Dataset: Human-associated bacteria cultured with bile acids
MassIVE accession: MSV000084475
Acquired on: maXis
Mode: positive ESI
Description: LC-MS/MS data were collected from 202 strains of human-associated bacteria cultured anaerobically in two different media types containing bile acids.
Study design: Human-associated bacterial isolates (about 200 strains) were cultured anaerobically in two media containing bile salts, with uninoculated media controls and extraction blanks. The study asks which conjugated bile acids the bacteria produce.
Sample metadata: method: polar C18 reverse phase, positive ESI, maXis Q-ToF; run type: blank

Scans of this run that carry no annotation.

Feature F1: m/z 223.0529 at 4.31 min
86.078 12
91.039 10
98.967 10
122.014 12
130.008 10
149.006 10
149.030 13
165.045 10
167.042 10
177.049 13
188.976 14
190.989 51
191.988 13
204.921 10
207.021 100
209.001 86
209.939 11
209.996 25

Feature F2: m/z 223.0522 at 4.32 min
84.943 9
93.044 6
97.048 4
122.055 5
135.004 5
141.942 6
172.931 4
176.880 4
180.965 4
190.985 13
192.984 11
195.096 4
197.968 4
199.984 5
207.021 100
208.026 6
208.997 38
212.993 4

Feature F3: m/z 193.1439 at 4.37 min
84.941 10
107.032 68
108.036 10
114.986 8
120.060 5
123.103 12
134.858 9
135.027 100
136.033 10
140.899 8
140.954 5
149.923 10
169.936 6

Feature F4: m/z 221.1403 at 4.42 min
128.965 38
133.085 40
140.901 32
155.924 37
179.109 23
190.991 69
198.982 24
207.025 100
208.999 80
209.999 35

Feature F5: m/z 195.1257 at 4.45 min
77.019 11
80.928 7
92.040 10
97.969 5
98.043 8
99.906 6
99.967 6
107.030 41
107.945 8
113.950 7
124.096 7
135.028 100
136.035 6
138.991 6
152.934 7
167.071 7
169.122 13

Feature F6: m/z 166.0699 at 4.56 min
78.026 9
81.916 8
83.957 10
84.940 100
97.972 5
98.044 11
103.990 8
120.064 46
120.962 4
125.971 7
134.905 7
148.025 7
152.054 4

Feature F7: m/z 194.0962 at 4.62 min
84.939 8
85.929 8
89.011 7
95.028 7
98.044 7
107.030 50
108.041 14
135.028 100
136.032 34
136.908 6
137.040 15
137.163 6
150.091 8
154.059 11
154.912 7
167.061 9
169.020 5

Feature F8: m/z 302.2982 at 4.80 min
88.057 37
102.073 4
106.068 18
130.915 3
161.969 3
179.011 3
222.933 4
223.038 6
248.945 4
253.063 4
254.911 4
256.252 7
261.041 6
267.118 5
278.970 4
284.287 16
285.286 3
302.296 100

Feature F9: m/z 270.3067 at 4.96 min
83.064 8
84.941 7
85.081 13
97.973 8
100.057 8
121.013 8
125.030 8
133.049 9
149.084 7
161.936 7
163.070 10
172.075 9
186.208 72
187.215 19
199.054 8
209.959 9
246.849 6
270.307 100

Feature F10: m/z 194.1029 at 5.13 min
79.034 6
83.030 6
84.918 5
84.939 6
90.957 7
93.052 7
107.033 56
109.037 7
135.028 100
136.031 14
136.056 4
137.035 5
152.084 8
157.001 16

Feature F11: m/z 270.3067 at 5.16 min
85.082 4
95.069 1
102.110 4
114.110 1
118.070 1
135.065 1
158.957 1
184.196 1
186.209 41
187.211 7
197.052 1
212.003 1
222.130 1
229.038 1
232.067 1
254.238 1
267.805 1
270.306 100

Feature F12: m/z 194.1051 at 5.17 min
77.020 6
78.977 5
81.050 5
84.938 6
98.045 8
98.968 6
107.032 64
108.032 5
132.061 5
135.029 100
136.031 15
136.955 5
137.075 4
138.032 6
150.050 5
153.049 6

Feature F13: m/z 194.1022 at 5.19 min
77.016 11
81.013 9
107.032 51
108.034 9
120.039 9
129.053 8
135.028 100
136.032 15
137.035 10
137.995 6
144.970 8
154.073 7
162.114 7
166.035 8
167.035 8
169.118 9
194.106 20

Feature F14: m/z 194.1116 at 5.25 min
77.018 6
84.920 8
95.030 11
105.025 7
105.052 5
107.031 35
108.036 7
121.011 12
121.046 7
122.013 5
135.029 100
136.033 4
154.060 10
162.889 8
177.124 7
179.106 4

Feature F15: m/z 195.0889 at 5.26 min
77.015 6
91.031 5
95.030 33
96.035 6
98.042 8
107.031 37
108.025 6
121.013 37
124.089 7
135.028 100
136.034 6
137.034 9
139.025 5
148.060 6
149.008 5
158.913 5
165.068 5
168.995 7

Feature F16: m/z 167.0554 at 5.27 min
84.941 100
85.056 7
102.949 11
120.063 13
124.067 5
131.932 7
143.982 6
161.983 7

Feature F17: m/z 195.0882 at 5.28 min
77.019 11
82.923 5
95.031 18
103.043 5
105.022 4
107.031 50
108.035 4
114.905 3
118.904 4
121.013 26
123.993 6
124.095 6
125.050 4
135.029 100
137.995 6
139.021 5
140.901 4
155.958 5

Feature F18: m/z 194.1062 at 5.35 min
79.035 8
84.941 9
95.026 7
96.037 10
105.029 13
107.031 84
107.943 9
118.917 12
120.032 7
123.023 4
135.028 100
136.032 10
149.046 14
177.088 8
188.128 6

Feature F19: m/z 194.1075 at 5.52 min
74.983 5
78.012 5
90.933 6
93.014 5
95.032 11
105.026 8
107.030 51
108.036 5
120.062 5
124.090 6
132.966 5
134.928 7
135.028 100
135.076 8
149.044 8
154.061 8
175.026 5
178.085 6

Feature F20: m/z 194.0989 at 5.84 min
81.051 5
85.926 5
94.026 3
98.039 7
106.033 3
107.031 33
108.033 4
111.043 8
123.104 8
126.917 3
135.027 100
136.030 20
137.059 5
139.038 6

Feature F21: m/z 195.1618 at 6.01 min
84.939 6
85.929 7
91.032 5
92.884 5
96.025 7
98.000 7
100.057 7
102.933 9
107.032 78
109.044 5
121.013 5
135.030 100
135.085 3
136.033 15
138.062 8
139.096 33
151.921 5
154.063 3

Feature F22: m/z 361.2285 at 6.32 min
81.048 16
90.956 100
96.975 19
121.025 18
158.953 17
159.952 18
164.915 31
175.046 21
224.866 11
226.921 17
226.940 15
256.854 15
317.145 17
319.151 15

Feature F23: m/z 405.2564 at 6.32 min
81.004 11
128.928 5
184.875 5
203.051 5
224.875 6
226.930 5
240.221 6
293.126 5
375.210 4
403.228 11
405.256 100

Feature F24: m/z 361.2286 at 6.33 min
78.980 2
90.958 17
142.953 2
155.050 2
158.951 4
162.902 2
226.937 3
249.104 3
316.153 2
318.207 2
331.085 1
359.366 1
361.229 100

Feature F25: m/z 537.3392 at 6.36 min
90.957 6
128.939 13
142.045 5
174.939 9
194.927 8
200.942 50
219.092 4
253.127 5
262.914 5
310.913 5
330.120 7
352.900 4
398.163 7
407.841 5
445.199 6
535.295 10
535.818 5
537.335 100

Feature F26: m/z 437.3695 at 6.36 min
95.068 42
105.052 34
120.968 32
121.045 38
135.103 24
145.084 25
158.967 30
162.984 42
174.946 32
191.133 32
200.940 26
281.238 28
303.120 30
357.142 29
385.307 38
402.328 49
403.311 30
435.263 100

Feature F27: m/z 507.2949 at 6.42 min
84.037 7
158.946 9
224.868 8
233.144 10
342.139 7
359.213 5
373.235 7
403.242 13
404.256 7
437.193 8
440.214 6
441.046 11
445.714 7
504.352 8
505.267 6
507.293 100

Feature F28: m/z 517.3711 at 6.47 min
128.937 17
132.952 9
174.936 16
185.874 9
224.867 6
272.249 6
285.289 8
332.088 8
387.196 8
439.208 9
455.321 6
487.117 7
515.329 11
515.379 11
517.367 100

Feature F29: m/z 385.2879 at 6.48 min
91.035 4
121.049 5
128.938 4
149.030 4
151.058 6
176.967 5
184.878 6
207.022 7
225.033 22
255.105 5
266.067 4
281.044 4
283.031 8
299.058 11
315.183 4
317.199 4
350.146 5
385.287 100

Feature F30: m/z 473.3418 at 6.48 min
90.957 5
158.954 5
181.105 7
184.876 6
200.940 26
213.193 4
232.045 5
361.235 5
412.084 5
415.302 3
416.306 9
454.376 6
471.327 5
473.342 100

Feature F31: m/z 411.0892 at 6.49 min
94.005 11
96.066 9
117.012 10
122.942 8
122.978 9
130.141 8
134.001 7
135.096 8
140.944 12
174.963 10
227.027 8
255.220 9
330.993 10
336.136 8
362.134 5
372.127 5
395.350 7
411.088 100

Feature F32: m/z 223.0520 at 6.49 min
75.006 19
85.926 19
91.037 19
96.071 14
109.083 14
178.144 17
190.988 40
191.984 15
194.978 17
207.021 84
207.935 11
208.017 15
208.967 27
209.000 100
210.001 19

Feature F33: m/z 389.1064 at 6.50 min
149.029 24
167.043 6
207.022 21
208.022 7
209.018 5
223.053 40
224.054 14
225.032 100
226.033 17
227.033 12
266.990 6
267.986 5
281.044 16
283.019 8
284.998 7
299.054 40
300.055 9
386.294 5

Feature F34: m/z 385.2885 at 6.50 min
90.959 3
149.030 4
163.096 3
167.042 10
169.029 4
207.022 17
208.995 2
223.054 14
225.032 46
227.016 4
265.018 6
268.967 2
281.042 3
283.023 3
284.998 2
299.054 10
383.274 7
385.289 100

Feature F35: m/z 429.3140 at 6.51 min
90.956 37
158.948 41
162.923 4
184.871 2
208.153 4
226.928 2
261.127 3
311.087 2
323.195 3
324.320 2
373.223 3
427.251 3
427.303 3
429.315 100

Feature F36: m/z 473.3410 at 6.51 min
130.937 3
132.965 7
135.100 5
183.059 5
184.876 4
189.003 4
200.939 23
201.953 5
288.136 5
311.144 4
311.290 6
350.192 5
357.185 4
389.336 4
471.319 7
473.336 100

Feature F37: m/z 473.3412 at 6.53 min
122.933 6
184.877 8
188.143 3
200.914 5
200.938 18
206.903 3
228.195 3
252.867 3
434.237 3
453.277 4
471.280 5
471.324 3
471.437 2
473.342 100

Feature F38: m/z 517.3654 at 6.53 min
128.936 100
158.949 29
170.040 30
170.952 27
200.939 28
224.880 29
231.078 30
236.223 35
252.854 25
254.869 29
256.221 25
311.292 25
312.839 24
323.170 42
337.865 27
389.100 28
437.235 36
515.256 32

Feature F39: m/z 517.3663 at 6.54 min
90.956 7
111.098 10
118.953 8
128.936 20
199.169 8
205.184 10
224.229 10
224.867 7
238.921 8
240.218 6
242.830 7
256.250 10
264.858 12
264.920 8
352.205 8
411.085 7
461.254 8
517.366 100

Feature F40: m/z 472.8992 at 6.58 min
90.956 14
166.919 13
169.116 10
173.120 9
185.046 13
200.942 100
227.190 16
254.136 13
341.350 11
358.079 16
407.274 12

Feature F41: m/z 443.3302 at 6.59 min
171.049 16
175.018 7
184.185 15
274.946 9
283.251 19
289.134 10
312.285 7
315.112 7
315.167 7
357.208 8
377.235 23
413.775 8
439.201 8
440.258 7
441.136 7
441.309 13
441.345 11
443.332 100

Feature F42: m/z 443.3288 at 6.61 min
110.052 3
128.938 4
155.047 7
156.121 3
184.194 3
184.860 2
213.041 3
240.229 4
293.202 3
301.131 3
302.840 4
307.086 3
311.013 3
315.144 3
351.178 4
405.174 2
441.309 7
443.328 100

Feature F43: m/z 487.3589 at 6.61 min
82.932 4
195.097 3
199.099 4
200.935 3
226.882 3
228.217 11
229.225 10
255.224 27
257.261 11
281.077 4
283.251 14
284.285 5
284.801 5
484.471 4
484.507 4
485.342 7
485.475 7
487.356 100

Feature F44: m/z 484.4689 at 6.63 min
80.930 5
97.083 8
109.085 5
148.018 5
186.147 6
211.218 5
228.220 91
229.201 5
255.223 36
256.178 6
256.252 43
283.254 100
284.260 17
347.117 6
357.262 6
383.219 6
481.280 6
484.470 83

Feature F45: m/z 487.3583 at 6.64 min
102.073 2
185.127 2
193.014 2
200.193 3
227.188 2
228.219 9
229.227 3
256.254 5
257.257 3
283.254 17
284.259 2
319.808 1
367.367 1
484.473 8
485.297 1
485.331 2
485.466 3
487.358 100

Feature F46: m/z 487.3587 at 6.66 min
90.953 1
148.966 1
158.950 1
185.149 1
200.180 2
228.221 13
229.220 3
246.231 2
255.219 2
256.255 1
283.254 8
284.257 4
311.286 4
312.285 2
484.457 5
485.344 2
485.476 4
487.357 100

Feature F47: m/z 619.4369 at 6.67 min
128.933 6
140.031 7
173.003 7
182.886 9
184.879 6
243.944 10
324.831 12
352.937 9
373.944 6
413.975 11
432.830 6
476.003 10
477.968 6
479.974 6
539.988 8
547.157 6
617.420 6
619.436 100

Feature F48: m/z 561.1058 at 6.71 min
82.925 35
90.956 41
99.031 23
123.025 29
128.936 82
158.950 82
184.876 94
195.057 28
200.940 37
288.150 26
357.142 100
357.197 22
391.261 20
503.357 23
507.327 26
558.412 26
559.377 49
559.511 78

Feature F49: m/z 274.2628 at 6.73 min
86.042 10
164.904 7
180.061 6
182.080 5
190.079 8
190.128 13
198.112 9
212.234 7
230.127 13
230.226 7
231.241 14
254.239 14
256.258 11
274.265 100

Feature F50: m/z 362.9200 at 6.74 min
80.976 5
90.957 100
119.066 5
156.941 7
158.814 5
158.928 5
158.951 25
160.998 5
168.993 4
184.876 10
202.890 6
214.048 8
226.941 15
252.864 5
263.138 6
275.118 5
361.216 7
361.268 5

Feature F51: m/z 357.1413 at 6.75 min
78.982 10
94.996 8
96.975 8
101.025 30
105.003 8
115.036 8
119.035 10
124.029 7
130.006 8
133.049 8
143.075 9
184.876 30
254.116 9
270.213 8
286.080 8
301.139 11
355.106 9
355.272 100

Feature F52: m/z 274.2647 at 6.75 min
82.925 9
86.031 7
88.059 20
102.071 15
118.068 8
137.949 4
230.238 4
254.234 12
256.248 15
274.265 100

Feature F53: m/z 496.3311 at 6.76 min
83.041 16
90.957 51
119.069 8
158.950 78
212.222 11
226.865 13
226.906 9
226.941 100
230.239 8
243.049 8
296.079 7
355.147 13
357.143 12
478.446 10
493.267 8
493.381 9
494.567 10
496.325 39

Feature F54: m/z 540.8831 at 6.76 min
87.044 8
90.958 26
96.069 8
200.940 100
225.872 7
226.869 14
226.941 9
256.255 57
257.253 11
283.252 41
284.286 23
294.873 13
309.270 8
311.287 25
424.777 7
430.839 8
441.247 8
539.331 8

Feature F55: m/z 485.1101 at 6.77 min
80.928 8
90.960 8
125.078 8
228.220 30
246.232 9
255.224 8
283.257 9
284.257 12
284.999 7
311.281 13
312.296 9
314.192 11
315.181 7
345.231 8
346.232 9
373.168 7
374.833 10
485.108 100

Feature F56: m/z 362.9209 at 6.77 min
90.957 100
91.959 5
97.029 4
142.145 6
151.077 4
158.950 25
182.863 4
184.878 15
218.116 4
226.942 10
251.035 4
252.042 4
275.154 4
297.218 4
347.161 3
361.096 5
361.151 5
361.264 6

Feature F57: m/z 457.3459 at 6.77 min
113.074 11
129.040 9
149.044 7
159.067 6
182.877 7
184.877 35
184.966 10
185.873 6
200.149 6
213.190 8
240.214 17
252.867 6
255.013 9
262.841 6
290.167 7
397.297 10
437.419 8
457.345 100

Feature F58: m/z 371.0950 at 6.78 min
91.038 12
115.040 7
140.064 8
184.880 19
198.050 9
202.889 5
225.031 7
266.989 13
267.994 9
268.973 20
284.997 17
299.046 8
300.227 8
315.149 10
368.422 19
369.294 100
369.377 7
369.422 17

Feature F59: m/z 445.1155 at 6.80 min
128.939 14
149.030 3
174.925 3
206.972 5
213.000 4
261.116 4
262.723 4
268.816 3
275.088 6
321.116 4
324.980 3
341.013 3
375.296 4
377.250 4
429.256 4
442.311 6
443.331 100
443.483 5

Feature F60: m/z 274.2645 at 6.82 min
86.038 5
88.055 5
100.057 5
102.078 5
104.974 5
106.068 18
107.957 3
138.087 5
149.054 4
150.036 4
196.100 4
254.235 4
256.252 10
257.263 4
272.256 4
274.264 100

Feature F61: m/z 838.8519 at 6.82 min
87.079 10
158.949 64
180.888 10
200.938 17
226.913 16
226.938 100
227.946 14
294.928 22
307.068 10
362.916 59
378.904 14
400.384 11
430.904 51
498.900 18
513.269 13
653.182 12
654.608 12
739.196 10

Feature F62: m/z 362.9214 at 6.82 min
90.957 100
137.078 2
158.948 33
184.878 4
197.060 4
204.084 3
204.128 3
226.945 18
251.081 2
252.867 4
361.227 4

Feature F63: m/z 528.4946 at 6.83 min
83.040 11
90.957 16
109.084 8
158.949 15
186.879 8
200.941 14
226.947 7
227.080 6
247.058 9
256.254 6
283.253 100
284.258 29
311.292 7
320.855 11
363.184 7
396.992 11
525.342 13
525.379 7

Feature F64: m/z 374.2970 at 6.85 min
84.994 11
158.950 10
164.027 9
185.879 9
236.991 16
245.049 9
286.001 10
286.994 18
308.143 8
374.298 100

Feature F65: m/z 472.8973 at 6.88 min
132.949 11
134.987 13
155.996 7
175.021 7
200.940 87
211.083 8
212.192 7
240.213 8
250.170 10
273.147 11
336.982 13
338.209 7
385.189 8
399.220 7
426.940 7
453.256 12
459.320 9
471.330 100

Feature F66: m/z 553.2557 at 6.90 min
82.921 3
90.955 8
119.070 3
128.936 9
148.929 5
158.950 7
193.075 6
198.858 5
216.914 4
217.036 4
233.063 4
309.122 4
337.120 3
419.181 10
420.174 3
550.628 32
551.638 11
553.259 100

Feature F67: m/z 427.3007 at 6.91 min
90.957 69
91.035 7
158.950 61
159.949 7
170.992 6
171.047 9
185.877 11
193.179 6
197.105 8
215.066 7
226.940 35
227.232 7
229.752 7
301.135 15
357.139 7
382.283 6
425.280 14
427.300 100

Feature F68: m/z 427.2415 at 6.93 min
90.957 100
158.950 97
169.103 7
184.879 19
224.967 7
226.942 19
236.079 10
265.092 7
302.135 9
310.836 10
312.186 7
316.113 9
357.139 26
359.224 8
367.250 7
424.241 7
425.278 24
427.242 19

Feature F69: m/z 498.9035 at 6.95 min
83.040 36
87.027 4
90.958 100
104.974 4
158.950 61
182.975 5
184.854 4
200.946 5
208.998 4
212.225 29
226.940 44
252.868 7
279.181 4
284.251 6
311.271 5
311.300 6
321.860 6
429.305 8

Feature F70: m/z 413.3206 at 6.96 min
80.930 9
119.070 13
164.922 7
214.127 6
218.087 8
241.090 5
272.948 10
283.094 6
313.149 6
325.215 9
331.101 4
341.207 7
357.140 5
371.159 8
411.297 4
411.396 7
413.320 100

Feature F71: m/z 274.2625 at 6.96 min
83.066 5
86.041 5
88.056 11
91.033 4
106.071 4
109.048 5
136.085 4
138.048 5
166.097 5
172.075 5
187.214 5
199.125 3
230.243 4
231.111 4
254.239 12
256.256 23
257.258 5
274.265 100

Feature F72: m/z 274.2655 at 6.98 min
88.056 13
100.058 4
102.072 11
106.069 7
147.034 4
148.095 4
206.930 4
228.224 3
230.240 4
254.239 3
256.255 29
272.248 2
274.265 100

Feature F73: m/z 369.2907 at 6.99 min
86.039 5
144.127 4
149.117 5
173.062 5
179.067 5
184.875 26
200.942 3
201.944 5
295.112 6
310.239 3
312.313 6
367.197 4
369.292 100

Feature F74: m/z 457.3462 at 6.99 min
83.040 4
118.955 5
184.876 15
185.878 4
186.882 5
231.100 3
235.117 2
252.867 4
254.870 3
283.252 2
316.148 3
373.291 3
383.213 3
391.261 3
413.327 4
455.165 3
455.273 4
457.347 100
